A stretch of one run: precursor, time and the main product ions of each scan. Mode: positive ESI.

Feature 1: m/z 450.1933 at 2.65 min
```
(120.0569 | 1.7)
(136.0179 | 1.8)
(145.0391 | 2.1)
(166.0665 | 3.3)
(223.0932 | 2.5)
(231.0959 | 1.8)
(300.1354 | 17.2)
(301.1382 | 4.1)
(318.1449 | 100.0)
(319.1487 | 18.5)
```

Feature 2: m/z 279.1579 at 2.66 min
```
(84.0171 | 15.5)
(86.0690 | 54.7)
(120.0573 | 100.0)
(121.0604 | 10.9)
(160.0560 | 7.4)
(166.0670 | 14.5)
(204.0108 | 8.1)
(204.9953 | 10.2)
(220.9916 | 11.9)
(246.0255 | 11.6)
```

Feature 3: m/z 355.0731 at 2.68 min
```
(121.0045 | 6.3)
(133.0062 | 2.7)
(239.0552 | 100.0)
(240.0583 | 12.5)
(249.0408 | 3.3)
(249.0950 | 2.6)
(267.0523 | 25.8)
(268.0570 | 3.6)
(295.0484 | 33.4)
(296.0528 | 5.8)
```

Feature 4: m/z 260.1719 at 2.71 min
```
(69.0416 | 4.7)
(85.0013 | 100.0)
(86.0699 | 17.8)
(99.0542 | 3.7)
(130.0266 | 17.4)
(142.0278 | 16.4)
(144.0806 | 6.0)
(198.0951 | 28.9)
(201.0939 | 8.8)
(260.1730 | 6.2)
```

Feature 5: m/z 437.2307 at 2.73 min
```
(120.0575 | 13.0)
(124.0153 | 5.9)
(162.0716 | 10.7)
(166.0666 | 11.2)
(208.0798 | 5.5)
(230.0634 | 18.7)
(230.1232 | 5.6)
(231.0639 | 4.5)
(357.1724 | 4.6)
(437.2307 | 100.0)
```

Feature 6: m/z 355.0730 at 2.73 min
```
(121.0064 | 9.3)
(130.0413 | 3.8)
(150.0330 | 3.9)
(152.0497 | 4.7)
(239.0557 | 100.0)
(240.0590 | 15.1)
(251.1612 | 3.9)
(267.0519 | 20.3)
(295.0481 | 31.2)
(296.0519 | 4.7)
```

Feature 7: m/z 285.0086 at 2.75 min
```
(65.0092 | 3.2)
(92.0232 | 76.9)
(93.0263 | 5.3)
(108.0196 | 100.0)
(109.0236 | 5.7)
(110.0357 | 7.4)
(129.9933 | 11.0)
(131.9908 | 2.8)
(155.9909 | 92.2)
(156.9937 | 3.5)
```

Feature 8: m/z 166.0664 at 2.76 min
```
(77.0105 | 9.4)
(79.0265 | 9.3)
(84.9329 | 3.3)
(91.0260 | 15.7)
(93.0430 | 6.3)
(102.0210 | 3.0)
(103.0289 | 80.1)
(104.0338 | 6.2)
(105.0196 | 9.4)
(120.0576 | 100.0)
```

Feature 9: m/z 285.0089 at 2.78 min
```
(65.0088 | 3.8)
(92.0229 | 69.0)
(93.0264 | 3.7)
(108.0195 | 100.0)
(109.0231 | 4.3)
(110.0348 | 7.0)
(129.9938 | 11.0)
(152.0496 | 4.3)
(155.9908 | 89.6)
(156.9932 | 5.2)
```

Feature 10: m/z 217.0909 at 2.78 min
```
(83.0215 | 47.3)
(101.0349 | 16.2)
(111.0198 | 66.1)
(113.0349 | 16.2)
(127.0522 | 14.7)
(129.0311 | 8.4)
(137.0391 | 7.4)
(155.0495 | 100.0)
(156.0533 | 7.8)
(173.0613 | 41.1)
```

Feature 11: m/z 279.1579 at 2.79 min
```
(70.0367 | 14.3)
(81.0427 | 9.7)
(86.0694 | 47.3)
(120.0575 | 100.0)
(121.0612 | 12.5)
(132.0585 | 10.7)
(145.0796 | 9.6)
(147.0370 | 18.2)
(166.0686 | 13.1)
(239.0735 | 12.2)
```

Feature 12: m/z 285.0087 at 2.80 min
```
(65.0095 | 3.3)
(92.0231 | 72.7)
(93.0260 | 5.3)
(108.0196 | 100.0)
(109.0232 | 4.9)
(110.0353 | 6.5)
(129.9939 | 9.9)
(155.9908 | 98.6)
(156.9934 | 5.3)
(157.9872 | 2.9)
```

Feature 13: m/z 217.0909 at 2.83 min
```
(83.0218 | 44.8)
(99.0178 | 9.1)
(101.0341 | 14.0)
(105.0457 | 12.1)
(111.0193 | 56.1)
(113.0355 | 23.3)
(127.0516 | 18.4)
(130.0418 | 15.7)
(155.0497 | 100.0)
(173.0613 | 24.3)
```

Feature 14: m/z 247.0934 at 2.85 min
```
(118.0413 | 22.8)
(130.0426 | 27.1)
(132.0578 | 40.2)
(142.0433 | 19.0)
(144.0590 | 21.6)
(146.0385 | 72.7)
(159.0714 | 100.0)
(160.0741 | 9.0)
(170.0406 | 27.9)
(188.0525 | 53.0)
```

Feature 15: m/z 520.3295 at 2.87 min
```
(121.0051 | 41.2)
(133.0624 | 44.4)
(159.0966 | 33.0)
(188.0527 | 69.6)
(201.0856 | 78.9)
(205.0823 | 29.8)
(219.1220 | 37.9)
(247.0921 | 32.4)
(269.0760 | 68.2)
(295.1400 | 100.0)
```

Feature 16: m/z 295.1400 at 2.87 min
```
(120.0577 | 12.9)
(204.9954 | 12.7)
(208.0203 | 34.7)
(235.0079 | 13.7)
(236.0168 | 25.1)
(239.0550 | 24.6)
(251.0408 | 75.2)
(277.1286 | 100.0)
(278.1304 | 16.2)
(295.1407 | 43.0)
```

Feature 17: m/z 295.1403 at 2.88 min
```
(177.0012 | 18.9)
(197.1101 | 13.5)
(204.9954 | 24.8)
(208.0194 | 59.9)
(236.0168 | 35.7)
(239.0556 | 20.3)
(251.0410 | 100.0)
(277.1291 | 98.7)
(278.1327 | 14.4)
(295.1382 | 47.5)
```

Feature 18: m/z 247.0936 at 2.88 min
```
(118.0415 | 19.8)
(130.0423 | 26.6)
(132.0581 | 37.5)
(142.0432 | 14.3)
(144.0590 | 19.0)
(146.0388 | 65.5)
(159.0714 | 100.0)
(160.0748 | 9.5)
(170.0407 | 29.3)
(188.0525 | 50.7)
```

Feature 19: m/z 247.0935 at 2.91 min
```
(118.0414 | 21.3)
(130.0424 | 35.4)
(132.0581 | 48.2)
(142.0434 | 19.0)
(143.0506 | 9.8)
(144.0591 | 19.6)
(146.0387 | 68.9)
(159.0712 | 100.0)
(170.0405 | 32.7)
(188.0523 | 43.6)
```

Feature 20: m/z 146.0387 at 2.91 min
```
(65.0087 | 4.8)
(89.0113 | 4.5)
(90.0192 | 6.1)
(91.0278 | 100.0)
(92.0319 | 9.3)
(116.0263 | 2.6)
(117.0335 | 68.2)
(118.0408 | 76.7)
(119.0442 | 6.9)
(146.0378 | 1.7)
```

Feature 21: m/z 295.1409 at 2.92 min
```
(95.0591 | 20.5)
(177.0014 | 11.7)
(204.9955 | 26.2)
(208.0201 | 32.0)
(235.0076 | 27.2)
(239.0569 | 22.1)
(251.0393 | 29.5)
(277.1252 | 13.1)
(293.1258 | 17.9)
(295.1393 | 100.0)
```

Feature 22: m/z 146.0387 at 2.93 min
```
(65.0098 | 4.4)
(89.0128 | 6.9)
(90.0195 | 5.8)
(91.0275 | 100.0)
(92.0308 | 9.6)
(116.0248 | 4.1)
(117.0334 | 55.6)
(118.0413 | 66.7)
(119.0443 | 7.9)
(146.0390 | 1.9)
```

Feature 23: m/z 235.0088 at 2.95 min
```
(121.0052 | 12.6)
(144.0235 | 17.7)
(149.0022 | 7.2)
(161.0036 | 31.5)
(189.0004 | 62.5)
(204.9962 | 11.2)
(207.0127 | 7.0)
(216.9964 | 100.0)
(218.0004 | 12.4)
(235.0100 | 9.4)
```

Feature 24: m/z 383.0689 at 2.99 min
```
(269.0316 | 14.6)
(280.0255 | 17.0)
(281.0314 | 32.1)
(282.0382 | 26.0)
(297.0285 | 36.2)
(309.0284 | 100.0)
(310.0325 | 19.0)
(324.0528 | 14.8)
(340.0483 | 95.9)
(355.0716 | 14.7)
```

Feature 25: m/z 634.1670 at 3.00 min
```
(446.0674 | 10.1)
(447.0760 | 10.0)
(471.0782 | 11.3)
(489.0890 | 64.9)
(490.0937 | 23.2)
(531.1019 | 100.0)
(532.1051 | 26.6)
(590.1755 | 59.4)
(591.1791 | 19.2)
(592.1862 | 7.6)
```

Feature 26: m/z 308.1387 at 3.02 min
```
(85.0384 | 18.8)
(121.0049 | 18.6)
(145.0813 | 19.1)
(149.0030 | 33.6)
(161.0750 | 28.1)
(171.0623 | 17.3)
(185.0769 | 27.8)
(189.0732 | 100.0)
(201.9987 | 20.3)
(202.1061 | 28.9)
```

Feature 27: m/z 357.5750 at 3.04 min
```
(127.0093 | 88.9)
(185.0799 | 49.3)
(186.0876 | 100.0)
(230.0800 | 36.9)
(297.0275 | 16.3)
(323.0082 | 42.2)
(324.0147 | 10.9)
(325.0241 | 53.2)
(351.0052 | 14.2)
(355.0360 | 33.1)
```

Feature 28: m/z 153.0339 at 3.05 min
```
(65.0086 | 15.5)
(79.0251 | 2.7)
(91.0277 | 4.4)
(93.0068 | 11.6)
(94.0141 | 9.2)
(95.0238 | 2.5)
(107.0244 | 4.1)
(111.0196 | 14.7)
(121.0060 | 100.0)
(122.0093 | 10.7)
```

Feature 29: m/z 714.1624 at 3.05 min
```
(127.0092 | 15.1)
(185.0797 | 100.0)
(186.0878 | 81.2)
(187.0890 | 6.2)
(353.0573 | 5.7)
(367.0369 | 4.5)
(425.0439 | 7.0)
(670.1702 | 39.2)
(671.1721 | 18.0)
(672.1756 | 4.4)
```

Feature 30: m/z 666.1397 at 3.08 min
```
(185.0804 | 35.4)
(186.0866 | 19.6)
(281.1233 | 24.0)
(395.0337 | 17.5)
(433.0420 | 15.9)
(461.0410 | 41.7)
(521.0627 | 32.2)
(563.0735 | 29.1)
(622.1482 | 100.0)
(623.1500 | 35.5)
```

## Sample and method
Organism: Polyozellus atrolazulins
MS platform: impact HD
Setting: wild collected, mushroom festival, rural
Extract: methanol
Material: mushroom fruiting body tissue
Project: Mount Pisgah Mushrooms 2019 Samples
Keywords: Mushrooms, Mount Pisgah
Repository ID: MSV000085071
